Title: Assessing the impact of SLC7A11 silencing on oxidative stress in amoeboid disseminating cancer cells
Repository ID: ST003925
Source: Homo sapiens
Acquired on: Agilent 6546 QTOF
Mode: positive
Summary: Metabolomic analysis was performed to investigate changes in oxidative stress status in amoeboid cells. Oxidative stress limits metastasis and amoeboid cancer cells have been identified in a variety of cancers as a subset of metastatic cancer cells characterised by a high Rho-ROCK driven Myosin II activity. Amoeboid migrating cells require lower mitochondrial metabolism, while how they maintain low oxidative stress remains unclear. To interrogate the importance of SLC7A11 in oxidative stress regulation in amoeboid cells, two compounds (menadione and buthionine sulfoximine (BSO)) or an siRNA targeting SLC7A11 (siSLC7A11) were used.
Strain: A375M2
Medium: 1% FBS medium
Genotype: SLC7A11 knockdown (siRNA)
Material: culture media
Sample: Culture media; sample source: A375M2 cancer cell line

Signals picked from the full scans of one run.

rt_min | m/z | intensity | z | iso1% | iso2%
16.13 | 626.238 | 1.3e4 | 1 | 29 | -
16.16 | 277.249 | 2.7e4 | - | - | -
16.16 | 751.285 | 7.6e3 | 1 | 51 | -
16.20 | 353.199 | 6.5e3 | - | - | -
16.21 | 538.246 | 9.7e3 | 1 | 37 | -
16.21 | 1051.803 | 6.5e3 | - | - | -
16.23 | 455.220 | 1.3e4 | 1 | 28 | -
16.26 | 271.185 | 1.3e4 | - | - | -
16.28 | 789.240 | 4.0e4 | 1 | 45 | 23
16.28 | 1287.665 | 1.2e4 | 1 | 65 | 35
16.28 | 342.369 | 8.1e3 | - | - | -
16.28 | 486.162 | 7.4e3 | - | - | -
16.30 | 353.226 | 9.8e3 | 1 | 28 | -
16.31 | 555.384 | 8.9e3 | - | - | -
16.33 | 340.354 | 1.5e4 | 1 | 21 | -
16.35 | 409.175 | 6.9e3 | - | - | -
16.36 | 265.102 | 1.6e4 | - | - | -
16.36 | 329.313 | 8.0e3 | - | - | -
16.40 | 339.150 | 2.2e4 | 1 | 20 | -
16.40 | 277.177 | 1.7e4 | 1 | 29 | -
16.40 | 262.140 | 9.7e3 | 1 | 24 | -
16.40 | 333.134 | 6.4e3 | - | - | -
16.41 | 309.127 | 3.4e4 | 1 | 20 | -
16.41 | 342.369 | 9.1e3 | - | - | -
16.45 | 253.261 | 3.6e4 | 1 | 21 | -
16.50 | 337.122 | 2.5e4 | 1 | 19 | -
16.50 | 898.312 | 8.1e3 | 1 | 42 | -
16.50 | 409.142 | 7.0e3 | - | - | -
16.55 | 546.347 | 8.3e3 | - | - | -
16.56 | 309.127 | 2.5e4 | 1 | 16 | -
16.58 | 419.236 | 9.9e3 | - | - | -
16.61 | 342.370 | 1.2e4 | 1 | 24 | -
16.61 | 489.298 | 1.2e4 | 1 | 31 | -
16.61 | 524.366 | 8.1e3 | 1 | 43 | -
16.63 | 340.354 | 2.1e4 | - | - | -
16.63 | 1162.621 | 8.3e3 | 1 | 77 | 40
16.65 | 664.194 | 1.6e4 | 1 | 39 | 20
16.66 | 769.296 | 2.6e4 | 1 | 47 | 15
16.66 | 626.240 | 8.8e3 | 1 | 47 | -
16.68 | 447.122 | 6.9e3 | - | - | -
16.71 | 898.314 | 7.7e3 | 1 | 57 | -
16.71 | 372.116 | 7.3e3 | - | - | -
16.71 | 628.195 | 6.5e3 | - | - | -
16.73 | 299.180 | 1.1e4 | - | - | -
16.76 | 335.216 | 9.1e3 | 1 | 22 | -
16.76 | 554.593 | 7.9e3 | - | - | -
16.81 | 619.194 | 9.2e3 | 1 | 36 | -
16.83 | 417.139 | 2.9e4 | 1 | 31 | -
16.83 | 419.156 | 2.1e4 | 1 | 23 | -
16.83 | 349.131 | 1.3e4 | - | - | -
16.83 | 555.376 | 1.2e4 | 1 | 42 | -
16.85 | 355.146 | 4.3e4 | 1 | 27 | 5
16.85 | 311.182 | 3.9e4 | 1 | 26 | -
16.85 | 255.120 | 3.6e4 | 1 | 12 | -
16.85 | 237.110 | 2.5e4 | 1 | 16 | -
16.85 | 209.115 | 2.3e4 | 1 | 20 | -
16.85 | 293.067 | 9.1e3 | - | - | -
16.88 | 403.195 | 1.8e4 | - | - | -
16.88 | 419.169 | 9.3e3 | 1 | 33 | -
16.90 | 342.370 | 1.7e4 | 1 | 33 | -
16.91 | 297.287 | 6.7e3 | - | - | -
16.93 | 515.278 | 1.3e4 | 1 | 21 | -
16.95 | 369.185 | 2.3e4 | 1 | 25 | -
16.95 | 374.323 | 1.8e4 | 1 | 26 | -
16.96 | 340.353 | 2.1e4 | 1 | 28 | -
16.96 | 1053.814 | 6.7e3 | - | - | -
16.98 | 569.379 | 6.3e3 | - | - | -
17.01 | 451.160 | 3.1e4 | 1 | 23 | 8
17.01 | 365.310 | 2.8e4 | 1 | 31 | -
17.01 | 789.242 | 2.8e4 | 1 | 44 | 19
17.01 | 879.712 | 8.6e3 | 1 | 42 | -
17.01 | 277.175 | 8.0e3 | - | - | -
17.01 | 343.328 | 7.9e3 | - | - | -
17.03 | 393.305 | 1.5e4 | 1 | 36 | -
17.03 | 449.145 | 1.2e4 | 1 | 32 | -
17.03 | 371.323 | 1.1e4 | 1 | 34 | -
17.08 | 242.282 | 2.9e4 | 1 | 22 | -
17.10 | 513.262 | 6.4e3 | 1 | 34 | -
17.13 | 258.277 | 1.7e4 | - | - | -
17.15 | 373.158 | 1.2e4 | 1 | 36 | -
17.16 | 319.055 | 1.6e4 | - | - | -
17.16 | 1069.800 | 6.2e3 | - | - | -
17.18 | 555.365 | 1.4e4 | - | - | -
17.18 | 118.085 | 7.8e3 | - | - | -
17.20 | 412.317 | 4.9e4 | 1 | 36 | -
17.21 | 507.195 | 9.5e3 | 1 | 35 | -
17.23 | 256.297 | 9.6e3 | - | - | -
17.25 | 951.590 | 2.5e4 | 1 | 58 | 23
17.25 | 342.370 | 2.4e4 | 1 | 25 | -
17.26 | 474.256 | 3.9e4 | 1 | 38 | 6
17.26 | 827.463 | 6.4e3 | 1 | 52 | -
17.28 | 967.584 | 8.3e3 | 1 | 55 | -
17.28 | 256.261 | 8.0e3 | - | - | -
17.31 | 391.326 | 1.9e4 | 1 | 29 | -
17.31 | 905.728 | 7.7e3 | 1 | 48 | -
17.31 | 369.344 | 6.6e3 | - | - | -
17.33 | 617.243 | 2.3e4 | 1 | 46 | 12
17.35 | 340.354 | 2.7e4 | 1 | 28 | -
17.36 | 329.133 | 1.0e4 | 1 | 23 | -
17.40 | 395.164 | 1.8e4 | 1 | 22 | -
17.45 | 339.117 | 2.1e4 | 1 | 23 | 14
17.45 | 339.151 | 8.7e3 | - | - | -
17.45 | 241.141 | 8.6e3 | - | - | -
17.45 | 135.079 | 7.3e3 | - | - | -
17.45 | 107.084 | 7.2e3 | - | - | -
17.45 | 163.074 | 6.5e3 | - | - | -
17.45 | 393.149 | 6.2e3 | 1 | 35 | -
17.46 | 453.169 | 3.2e4 | 1 | 24 | -
17.46 | 469.143 | 9.0e3 | - | - | -
17.46 | 269.136 | 7.4e3 | - | - | -
17.46 | 371.273 | 6.6e3 | 1 | 30 | -
17.48 | 547.340 | 7.9e3 | - | - | -
17.48 | 325.319 | 6.7e3 | - | - | -
17.50 | 415.299 | 6.5e3 | - | - | -
17.51 | 305.281 | 1.0e4 | 1 | 32 | -
17.53 | 321.128 | 2.4e4 | 1 | 21 | -
17.53 | 409.180 | 1.5e4 | 1 | 30 | -
17.53 | 417.140 | 1.3e4 | 1 | 25 | -
17.55 | 493.242 | 7.2e3 | 2 | 46 | -
17.56 | 963.494 | 6.5e3 | 1 | 60 | -
17.58 | 335.216 | 1.0e4 | 1 | 27 | -
17.60 | 919.471 | 2.7e4 | 1 | 52 | 18
17.60 | 103.955 | 9.6e3 | - | - | -
17.61 | 307.074 | 8.7e3 | - | - | -
17.65 | 235.130 | 1.1e4 | 1 | 24 | -
17.65 | 318.313 | 9.8e3 | - | - | -
17.65 | 273.086 | 6.9e3 | - | - | -
17.66 | 399.145 | 3.8e4 | 1 | 32 | -
17.66 | 411.195 | 2.9e4 | 1 | 24 | -
17.66 | 771.514 | 2.4e4 | 1 | 49 | 19
17.66 | 647.386 | 7.9e3 | 1 | 36 | 21
17.68 | 913.547 | 1.3e4 | 1 | 54 | 28
17.70 | 307.222 | 9.0e3 | - | - | -
17.73 | 569.378 | 7.4e3 | - | - | -
17.73 | 249.107 | 7.1e3 | - | - | -
17.75 | 451.190 | 9.6e3 | 1 | 31 | -
17.77 | 342.370 | 9.1e3 | 1 | 28 | -
17.78 | 539.206 | 4.2e4 | 1 | 31 | 8
17.78 | 310.233 | 1.3e4 | 1 | 30 | -
17.78 | 555.179 | 9.8e3 | 1 | 34 | -
17.78 | 423.195 | 8.7e3 | 1 | 28 | -
17.78 | 342.371 | 8.5e3 | 1 | 30 | -
17.80 | 315.154 | 1.4e4 | 1 | 24 | -
17.82 | 682.352 | 6.7e3 | - | - | -
17.83 | 1069.802 | 7.9e3 | - | - | -
17.85 | 407.164 | 1.3e4 | 1 | 26 | -
17.95 | 337.232 | 1.2e4 | - | - | -
17.95 | 943.661 | 8.7e3 | - | - | -
17.97 | 369.258 | 6.3e3 | - | - | -
17.98 | 493.243 | 1.2e4 | 2 | 68 | -
18.00 | 963.497 | 1.7e4 | 1 | 62 | 26
18.00 | 943.653 | 1.0e4 | - | - | -
18.02 | 300.287 | 7.8e3 | - | - | -
18.03 | 539.242 | 1.3e4 | 1 | 25 | -
18.03 | 425.284 | 1.2e4 | 1 | 26 | -
18.05 | 525.226 | 2.4e4 | - | - | -
18.05 | 381.258 | 2.0e4 | 1 | 26 | -
18.05 | 471.230 | 9.2e3 | 2 | 69 | -
18.07 | 516.375 | 8.3e3 | - | - | -
18.08 | 268.298 | 8.9e3 | - | - | -
18.08 | 1054.809 | 8.0e3 | - | - | -
18.10 | 520.248 | 1.2e4 | 1 | 29 | -
18.10 | 430.240 | 8.8e3 | - | - | -
18.10 | 415.299 | 6.3e3 | - | - | -
18.12 | 451.169 | 1.2e4 | 1 | 33 | -
18.13 | 303.154 | 8.1e3 | 1 | 30 | -
18.15 | 495.216 | 2.7e4 | 1 | 26 | -
18.15 | 580.337 | 6.3e3 | 1 | 45 | -
18.20 | 601.249 | 2.1e4 | 1 | 42 | 10
18.20 | 283.261 | 1.7e4 | 1 | 30 | -
18.23 | 337.102 | 2.4e4 | 1 | 19 | -
18.23 | 282.277 | 1.3e4 | 1 | 33 | -
18.23 | 121.027 | 9.4e3 | - | - | -
18.23 | 337.159 | 8.7e3 | - | - | -
18.23 | 523.212 | 7.1e3 | 1 | 27 | -
18.25 | 167.069 | 3.6e4 | 1 | 9 | -
18.25 | 149.022 | 2.4e4 | - | - | -
18.25 | 853.511 | 1.6e4 | 1 | 54 | 21
18.25 | 147.079 | 1.0e4 | - | - | -
18.25 | 384.093 | 8.1e3 | - | - | -
18.27 | 323.157 | 2.2e4 | 1 | 25 | -
18.27 | 839.282 | 1.3e4 | 1 | 46 | 22
18.30 | 339.175 | 1.3e4 | - | - | -
18.30 | 599.232 | 9.5e3 | 1 | 29 | -
18.32 | 803.537 | 2.5e4 | 1 | 69 | 28
18.33 | 407.164 | 1.2e4 | 1 | 32 | -
18.33 | 930.669 | 7.7e3 | - | - | -
18.33 | 277.176 | 6.6e3 | - | - | -
18.35 | 312.360 | 3.7e4 | 1 | 24 | -
18.35 | 429.237 | 3.1e4 | - | - | -
18.35 | 221.115 | 6.2e3 | - | - | -
18.37 | 555.385 | 1.7e4 | - | - | -
18.40 | 428.370 | 2.9e4 | 1 | 28 | -
18.40 | 423.196 | 2.2e4 | 1 | 23 | 9
18.40 | 389.169 | 9.3e3 | 1 | 28 | -
18.40 | 365.190 | 6.2e3 | - | - | -
18.42 | 372.363 | 1.4e4 | - | - | -
18.43 | 372.344 | 2.2e4 | 1 | 34 | -
18.43 | 653.357 | 6.8e3 | - | - | -
18.45 | 554.369 | 4.9e4 | - | - | -
